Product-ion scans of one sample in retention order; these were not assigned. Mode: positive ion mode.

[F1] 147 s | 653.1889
**Dominant (above 20% of base peak)** 337.104
**Intermediate (5-20%)** 556.042 512.250 499.864 438.036 427.187 415.100 408.047 355.137 339.798 338.112 337.161 337.041 325.105 317.357 313.114 221.107 173.041

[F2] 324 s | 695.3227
**Dominant (above 20% of base peak)** 695.324 241.198 147.117
**Intermediate (5-20%)** 535.283 533.266 351.249 337.108 315.161 281.147 259.205 206.152 182.128 175.149 161.136 161.098 145.107 145.049 128.049

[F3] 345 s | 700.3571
**Dominant (above 20% of base peak)** 700.360 537.303 163.145
**Intermediate (5-20%)** 650.339 538.311 448.309 369.217 365.282 347.094 337.101 260.207 253.144 206.173 189.162 189.126 149.101 134.088 117.073

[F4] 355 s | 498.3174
**Dominant (above 20% of base peak)** 327.307 326.307 266.287
**Intermediate (5-20%)** 375.184 340.194 327.239 326.364 308.298 284.288 282.124 279.157 267.287 141.069 138.933 133.106 132.091 125.057 81.085

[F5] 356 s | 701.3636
**Dominant (above 20% of base peak)** 701.371 337.105
**Intermediate (5-20%)** 643.927 641.375 513.763 401.194 389.231 379.207 378.035 363.210 338.107 336.931 275.123 271.129 201.089 155.085 149.101 54.003

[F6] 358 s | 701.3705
**Dominant (above 20% of base peak)** 701.367 379.209 361.192 349.195 345.203
**Intermediate (5-20%)** 683.099 520.322 481.211 437.104 399.261 389.258 338.104 337.147 193.086 173.138 156.042 125.059 104.113

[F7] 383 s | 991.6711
**Dominant (above 20% of base peak)** 991.670 518.319 497.341 496.341 184.075
**Intermediate (5-20%)** 599.435 561.210 519.321 511.356 510.348 498.345 497.450 478.326 468.864 431.301 371.222 236.146 104.109

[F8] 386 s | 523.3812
**Dominant (above 20% of base peak)** 258.113 236.150 184.074
**Intermediate (5-20%)** 523.387 504.367 461.378 371.930 365.859 349.236 288.240 220.948 193.072 185.074 162.111 145.072 117.064 104.106 48.011

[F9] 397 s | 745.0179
**Dominant (above 20% of base peak)** 505.347 504.342 104.108
**Intermediate (5-20%)** 506.345 504.416 445.274 429.264 425.225 371.179
**Minor (below 5%)** 622.449 585.456 535.300 505.508 395.218 371.226 219.108 216.974 93.974

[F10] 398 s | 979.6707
**Dominant (above 20% of base peak)** 505.347 504.343 483.362 482.361
**Intermediate (5-20%)** 602.258 601.370 518.337 505.421 494.364 486.204 484.367 423.235 371.095 369.240 306.130 151.156 106.113 104.107

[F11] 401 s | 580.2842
**Dominant (above 20% of base peak)** 354.268 353.266 301.145
**Intermediate (5-20%)** 395.270 341.043 309.219 264.183 263.108 249.037 239.244 203.090 193.087 184.060 181.108 174.107 149.022 147.084 99.031

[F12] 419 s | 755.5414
**Dominant (above 20% of base peak)** 407.209 390.271 389.265 372.262 371.257
**Intermediate (5-20%)** 466.340 445.180 423.976 423.219 405.223 391.263 350.273 345.247 343.778 331.233 298.303 223.128 172.124

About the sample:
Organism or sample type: Porites
Mass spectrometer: maXis
Study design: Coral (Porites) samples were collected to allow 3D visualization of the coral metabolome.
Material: coral tissue
Title: 3D Coral Metabolomics
